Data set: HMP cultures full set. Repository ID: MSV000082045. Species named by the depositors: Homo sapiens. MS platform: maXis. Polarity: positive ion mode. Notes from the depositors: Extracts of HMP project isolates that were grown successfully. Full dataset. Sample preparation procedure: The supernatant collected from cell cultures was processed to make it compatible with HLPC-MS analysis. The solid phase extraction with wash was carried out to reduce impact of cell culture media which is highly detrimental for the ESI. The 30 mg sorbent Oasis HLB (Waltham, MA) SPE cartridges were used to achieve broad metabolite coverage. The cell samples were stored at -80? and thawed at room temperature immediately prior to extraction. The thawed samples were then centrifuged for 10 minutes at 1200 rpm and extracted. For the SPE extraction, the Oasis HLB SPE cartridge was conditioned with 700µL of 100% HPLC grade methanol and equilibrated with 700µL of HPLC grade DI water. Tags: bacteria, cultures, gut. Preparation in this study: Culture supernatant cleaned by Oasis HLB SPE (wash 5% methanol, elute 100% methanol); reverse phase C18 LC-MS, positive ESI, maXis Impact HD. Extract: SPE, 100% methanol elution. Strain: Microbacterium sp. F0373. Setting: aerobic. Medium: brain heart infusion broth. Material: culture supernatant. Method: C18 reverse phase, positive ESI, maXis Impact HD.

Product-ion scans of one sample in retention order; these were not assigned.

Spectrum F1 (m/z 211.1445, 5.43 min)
86.0997=8
87.0974=11
125.9766=7
135.0429=9
136.0790=6
140.1446=7
142.0355=8
143.9998=10
147.9011=6
154.0754=10
168.9103=6
174.1079=6
183.1527=14
211.1457=100

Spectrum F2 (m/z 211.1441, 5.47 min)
86.0965=14
114.0934=8
126.0483=10
138.1304=7
153.0650=10
166.1209=5
167.1572=12
169.0196=6
172.0695=8
187.1151=8
196.9003=8
211.1456=100

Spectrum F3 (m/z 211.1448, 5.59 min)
86.0945=7
114.0910=17
115.0903=9
118.0868=10
123.9517=6
129.9295=11
130.9295=10
144.9772=10
154.0757=23
155.1552=11
165.1395=8
179.1210=8
183.1472=14
211.1457=100

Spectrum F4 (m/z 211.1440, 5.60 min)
84.9571=10
98.0613=11
110.0891=12
138.1286=7
151.1129=6
154.0656=8
155.0797=9
163.9776=12
195.1096=9
211.1470=100

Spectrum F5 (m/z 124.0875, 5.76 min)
80.0457=5
84.9583=8
97.0271=7
99.9483=15
124.0885=100

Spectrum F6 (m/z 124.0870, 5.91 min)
84.9586=11
116.9726=5
124.0889=100

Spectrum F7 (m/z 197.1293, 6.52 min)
74.9331=8
97.0446=10
105.0686=4
111.0779=9
127.0858=12
171.1498=11
180.1032=8
190.9917=9
197.1297=100

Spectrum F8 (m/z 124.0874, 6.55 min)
106.0451=8
106.0706=6
115.9368=5
115.9639=3
124.0882=100

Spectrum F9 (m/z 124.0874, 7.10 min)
106.0449=3
106.0707=15
114.9390=4
124.0884=100

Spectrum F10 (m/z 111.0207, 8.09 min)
78.9986=44
79.9989=8
84.9936=6
88.0044=100
93.0402=5
93.9760=8
97.0117=35
97.0454=6
98.0084=12
102.0122=10
106.0145=25

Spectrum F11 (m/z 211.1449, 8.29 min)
86.0986=11
98.0596=24
149.0244=4
168.1677=8
171.1055=6
211.1456=100

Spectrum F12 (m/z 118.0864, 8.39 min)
74.9401=12
76.9345=10
86.0095=17
114.9592=8
118.0884=100

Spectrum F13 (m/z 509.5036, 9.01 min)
226.2122=11
253.2647=27
254.2500=100
255.2476=17
271.2754=73
272.2772=11
281.2973=31
282.2806=85
283.2811=19
299.3082=39
300.3040=10
507.2587=4
509.5068=60

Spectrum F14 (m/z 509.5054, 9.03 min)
226.2153=22
253.2638=29
254.2505=100
255.2532=12
271.2755=97
272.2763=15
281.2944=40
282.2812=100
283.2862=25
299.3041=82
300.3094=18
310.3122=24
327.3394=12
509.5077=63

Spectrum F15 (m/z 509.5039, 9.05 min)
226.2194=28
243.2458=17
253.2688=10
254.2510=100
271.2726=41
281.2942=11
282.2791=62
283.2827=12
299.3073=40
300.3064=10
309.3277=10
310.3090=26
327.3396=13
509.5039=88

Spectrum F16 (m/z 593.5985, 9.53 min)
90.9770=5
299.3040=5
309.3227=30
310.3117=100
311.3134=28
327.3342=33
328.3449=10
593.5984=28

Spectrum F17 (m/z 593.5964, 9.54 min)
282.2778=5
283.2734=4
309.3259=33
310.3121=100
311.3120=31
327.3352=31
328.3421=10
593.5959=45

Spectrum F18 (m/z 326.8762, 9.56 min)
90.9768=100
91.9752=11
158.9650=53
162.9117=13
193.8955=12
197.0308=12
215.8987=13
217.1262=12
220.1173=13
229.1522=12
233.9092=17
243.8871=17
261.8928=16
267.1181=20

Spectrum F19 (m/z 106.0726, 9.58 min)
77.0366=11
79.0544=100
103.0529=14
104.0581=13
106.0745=39

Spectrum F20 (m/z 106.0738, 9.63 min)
79.0550=79
103.0560=36
106.0743=100

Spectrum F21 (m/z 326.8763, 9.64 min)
90.9781=100
107.9635=10
114.0817=12
139.1474=13
158.9613=35
206.0138=10
221.1110=10
230.8857=9
243.0359=14
243.8722=11
253.1138=11
261.8998=15
270.0801=10
325.3352=17

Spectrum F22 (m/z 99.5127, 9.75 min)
78.9996=28
83.9967=15
84.9294=5
84.9999=6
87.0038=24
88.0051=95
89.0020=19
90.9886=4
92.9452=5
93.0030=9
95.9482=5
96.0101=15
97.0093=100
98.0064=21

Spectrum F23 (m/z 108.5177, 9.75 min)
77.0005=4
77.9989=32
82.9961=11
86.0074=8
87.0045=100
88.0049=17
90.9893=5
95.0136=6
96.0097=17
99.9487=7
100.9442=4

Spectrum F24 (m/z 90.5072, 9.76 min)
77.9986=28
78.9988=38
79.9964=6
82.9967=9
83.9963=13
87.0044=87
88.0044=100
89.0031=11

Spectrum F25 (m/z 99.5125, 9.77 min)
77.9976=29
78.9985=23
79.9993=13
83.9964=4
87.0044=58
88.0046=100
89.0022=19
90.9448=5
93.0014=7
96.0088=5
97.0091=59
98.0056=9

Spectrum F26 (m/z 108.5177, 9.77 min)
77.0013=5
77.9988=41
82.9973=11
86.0077=6
87.0045=100
88.0048=6
96.0089=18
99.9491=6

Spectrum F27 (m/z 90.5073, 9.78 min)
77.9982=44
79.0001=22
82.9968=15
87.0042=100
88.0045=54
89.0026=6

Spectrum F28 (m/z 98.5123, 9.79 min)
77.9992=55
78.9995=10
83.9990=4
84.9963=4
86.0077=8
87.0047=100
88.0042=31
89.0020=7
96.0094=28
97.0099=13

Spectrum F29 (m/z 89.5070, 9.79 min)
77.9994=45
82.9967=7
87.0044=100
88.0051=7

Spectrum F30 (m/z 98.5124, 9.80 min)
77.9990=30
87.0040=100
88.0058=12
96.0100=32
97.0076=7
